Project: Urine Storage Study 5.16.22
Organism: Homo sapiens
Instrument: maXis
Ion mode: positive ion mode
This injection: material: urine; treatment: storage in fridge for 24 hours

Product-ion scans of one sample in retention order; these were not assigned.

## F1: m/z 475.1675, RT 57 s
123.052 35
136.062 32
169.058 31
211.058 234
212.061 36
270.073 85
287.100 999
288.103 155
289.106 31

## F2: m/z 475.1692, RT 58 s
123.052 42
211.057 293
212.061 35
270.074 82
287.100 999
288.103 168

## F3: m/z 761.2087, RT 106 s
232.986 105
270.077 34
287.099 999
288.102 173
289.106 36
307.086 36
309.081 189
497.097 31
553.198 32

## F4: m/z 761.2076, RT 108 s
232.987 54
287.099 999
288.100 185
309.083 148
531.066 54

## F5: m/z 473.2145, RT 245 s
109.064 44
112.075 42
145.105 38
165.091 999
166.093 84
169.065 68
187.074 48
201.164 38
215.072 145
215.142 47
237.149 148
261.145 44
300.160 90
301.146 39

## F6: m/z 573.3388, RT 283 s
141.018 84
161.132 43
175.148 49
257.226 999
258.230 201
283.243 237
284.246 60
301.252 115

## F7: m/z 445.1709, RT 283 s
95.086 35
121.062 43
141.017 38
175.150 36
193.124 32
209.116 999
210.121 217
223.134 33
251.128 116
252.130 48
277.220 33
367.140 67

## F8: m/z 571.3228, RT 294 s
147.117 32
161.133 39
203.143 44
217.159 39
255.210 47
257.226 93
271.241 79
281.227 251
282.230 54
299.237 999
300.241 297
317.247 224
318.252 44
335.258 38

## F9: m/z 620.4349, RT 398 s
248.981 54
291.937 58
331.953 101
351.961 91
393.971 164
413.978 162
415.971 200
455.987 198
475.992 196
477.989 490
540.005 999
540.997 75
558.013 184

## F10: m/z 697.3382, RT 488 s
337.022 89
393.085 160
525.180 226
526.183 54
581.242 999
582.246 330
583.250 55
637.305 736
638.309 293
639.311 56
659.287 393
660.293 109

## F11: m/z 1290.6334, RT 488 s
581.241 149
582.248 48
637.305 999
638.309 342
639.314 87
659.287 467
660.291 93

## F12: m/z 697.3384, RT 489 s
209.078 40
337.024 40
393.088 249
525.182 164
526.178 38
581.244 999
582.245 300
637.305 557
638.313 240
639.303 46
659.280 285
660.291 97

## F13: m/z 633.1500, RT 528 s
123.044 37
197.077 33
223.069 37
227.042 43
329.155 32
355.067 63
356.069 44
357.073 82
633.151 999

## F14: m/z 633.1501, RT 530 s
181.082 27
223.061 32
224.066 31
225.056 42
255.119 26
287.007 48
299.064 26
300.064 45
301.061 25
329.161 28
355.075 52
356.069 58
357.067 70
633.153 999

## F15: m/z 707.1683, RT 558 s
184.075 32
223.066 46
224.060 34
225.044 32
299.062 34
300.062 50
301.060 48
355.068 78
356.073 33
357.066 79
358.066 27
359.034 38
361.026 24
707.169 999

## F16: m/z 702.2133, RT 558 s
223.064 351
225.044 163
266.999 115
281.049 112
285.009 246
299.062 370
300.063 153
301.060 128
355.070 999
356.070 305
357.067 187
359.027 327
371.102 193
429.089 228

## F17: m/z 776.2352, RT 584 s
223.064 286
225.044 114
281.051 116
285.010 210
299.062 432
300.063 130
355.071 999
356.072 283
357.069 188
359.030 302
360.030 124
371.102 256
372.104 103
429.092 221

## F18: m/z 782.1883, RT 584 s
223.063 62
237.110 37
299.062 49
301.063 39
302.058 36
355.070 77
356.070 90
357.069 125
358.067 46
359.070 34
361.028 73
371.100 39
373.103 54
782.190 999

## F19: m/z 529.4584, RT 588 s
89.058 66
114.066 79
123.040 104
133.084 84
134.087 74
137.057 74
165.052 66
181.083 139
195.098 94
197.079 96
209.076 112
267.116 63
527.447 172
529.458 999

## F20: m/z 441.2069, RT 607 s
89.062 808
121.063 926
123.042 975
133.084 763
177.085 386
181.081 999
193.082 678
195.102 422
197.079 512
223.099 394
237.107 451
239.151 516
311.141 536
439.238 524

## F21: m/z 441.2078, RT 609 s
89.058 661
121.063 967
123.040 538
137.056 436
163.071 376
179.067 359
181.083 630
197.074 355
209.077 573
233.189 355
235.131 362
237.108 999
249.111 485
315.181 500

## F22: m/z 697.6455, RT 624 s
163.072 73
197.077 73
223.058 51
223.099 53
281.129 58
295.149 101
659.651 54
695.388 62
695.622 63
697.646 999

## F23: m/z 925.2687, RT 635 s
223.063 168
281.053 114
285.010 185
297.081 122
299.062 346
355.069 999
356.070 386
357.068 202
359.027 312
360.028 111
371.102 339
373.099 145
429.088 346
430.087 115

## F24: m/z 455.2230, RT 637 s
123.042 999
133.087 415
137.056 450
179.068 659
181.082 445
193.084 599
197.077 979
209.076 390
237.111 569
251.109 460
267.119 509
335.180 420

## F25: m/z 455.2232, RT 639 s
109.102 547
123.040 635
137.057 547
175.108 547
197.079 783
209.081 688
223.092 756
237.106 742
253.105 756
267.121 621
277.142 709
325.158 675
365.189 547
453.208 999

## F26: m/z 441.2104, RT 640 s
89.059 803
121.064 999
133.085 820
137.055 855
165.089 468
183.066 501
209.078 531
223.093 582
237.107 459
251.131 634
255.122 501
291.152 480
315.179 442
441.214 536

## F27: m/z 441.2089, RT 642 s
89.059 785
121.061 725
123.037 769
133.085 999
165.090 408
177.112 579
179.068 619
193.084 420
197.079 468
209.079 365
239.149 619
315.179 420
439.236 389
441.215 385

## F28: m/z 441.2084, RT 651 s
89.060 357
121.065 843
123.041 999
133.084 741
135.084 330
165.091 748
181.084 343
195.101 605
209.077 560
233.188 353
237.108 459
251.124 350
267.121 306
439.220 534

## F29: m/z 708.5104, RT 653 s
123.041 31
439.202 111
495.266 677
496.265 261
551.326 858
552.333 352
553.341 56
607.389 999
608.391 412
609.393 87
663.453 871
664.453 449
665.456 136
708.508 191

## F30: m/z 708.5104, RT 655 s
439.202 155
440.208 53
495.264 798
496.267 268
551.328 965
552.331 443
553.331 61
607.390 999
608.393 417
609.398 101
663.453 966
664.456 398
665.457 104
708.510 259

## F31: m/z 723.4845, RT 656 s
439.202 43
495.263 271
496.269 85
551.327 286
552.328 113
607.390 251
608.393 115
663.453 168
664.453 77
685.435 999
686.439 355

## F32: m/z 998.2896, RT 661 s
223.062 183
281.049 104
285.010 123
299.061 265
355.069 999
356.070 228
357.067 225
359.026 304
371.098 392
372.099 139
429.091 260
430.085 185
445.121 121
446.124 143

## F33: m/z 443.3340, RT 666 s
121.064 153
123.043 76
165.091 80
181.082 51
195.096 61
233.189 67
251.124 34
261.131 35
277.214 38
441.245 42
443.333 999

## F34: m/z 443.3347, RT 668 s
89.062 31
121.065 64
123.041 138
165.091 46
195.098 37
211.095 32
221.114 34
237.112 39
238.112 37
253.136 35
255.120 81
315.188 66
443.333 999

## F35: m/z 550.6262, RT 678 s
123.041 111
163.068 46
165.050 60
192.070 46
195.098 41
197.078 77
311.150 47
550.629 999

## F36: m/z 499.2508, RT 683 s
123.042 813
123.081 313
133.085 531
149.095 352
165.049 324
181.084 999
209.079 401
235.138 292
237.110 770
295.153 317
309.170 359
325.159 324
497.241 475
499.250 524

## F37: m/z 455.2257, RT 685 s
123.077 447
137.056 694
193.083 629
195.102 670
205.087 500
237.109 999
255.116 500
453.245 952

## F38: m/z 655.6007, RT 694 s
123.043 35
181.087 52
197.079 22
237.104 27
279.115 26
292.159 23
311.146 57
655.601 999

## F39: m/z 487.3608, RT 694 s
95.082 44
121.065 64
123.042 75
123.078 44
209.083 56
485.309 44
487.362 999

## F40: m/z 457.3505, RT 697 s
169.044 52
211.096 107
237.107 64
253.106 52
313.170 68
325.161 58
457.351 999

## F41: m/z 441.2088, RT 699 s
121.064 444
123.040 999
133.086 484
163.069 400
181.081 484
193.049 370
197.078 462
209.078 502
211.092 400
233.188 405
237.111 686
237.153 379
239.151 497
253.105 357

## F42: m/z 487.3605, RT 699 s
181.087 103
197.079 47
235.136 49
484.372 44
487.360 999

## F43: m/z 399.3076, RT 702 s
121.063 142
123.041 48
147.081 54
165.091 62
181.081 52
193.085 65
197.079 119
209.114 59
219.105 50
233.191 53
271.156 91
367.349 47
399.310 999

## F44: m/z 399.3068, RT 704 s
121.064 162
133.086 54
139.075 58
165.090 161
181.083 107
183.065 73
193.086 79
209.078 74
271.155 160
397.178 54
399.308 999

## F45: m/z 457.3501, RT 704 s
123.042 110
137.056 81
138.062 61
165.057 59
197.077 67
209.082 70
211.092 83
225.072 52
255.117 52
267.126 85
455.234 74
455.335 52
457.351 999

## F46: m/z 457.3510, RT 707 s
123.041 224
137.051 70
181.081 75
195.097 65
223.094 58
237.112 95
251.132 53
457.350 999

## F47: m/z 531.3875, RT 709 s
137.058 67
179.101 47
197.082 60
209.080 55
219.142 49
255.119 50
529.259 104
529.304 59
531.387 999

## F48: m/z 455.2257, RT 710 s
123.041 811
137.055 563
163.072 999
179.066 527
193.083 515
209.080 914
251.122 751
291.158 497

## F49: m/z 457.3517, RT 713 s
123.041 63
165.056 57
177.087 64
181.083 66
193.081 51
197.078 50
211.097 105
253.108 51
255.121 56
455.217 51
457.352 999

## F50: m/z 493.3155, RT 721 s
123.041 93
137.058 72
163.074 49
193.086 47
235.130 48
237.109 53
291.233 40
307.155 42
381.186 80
491.303 68
491.369 64
493.313 999
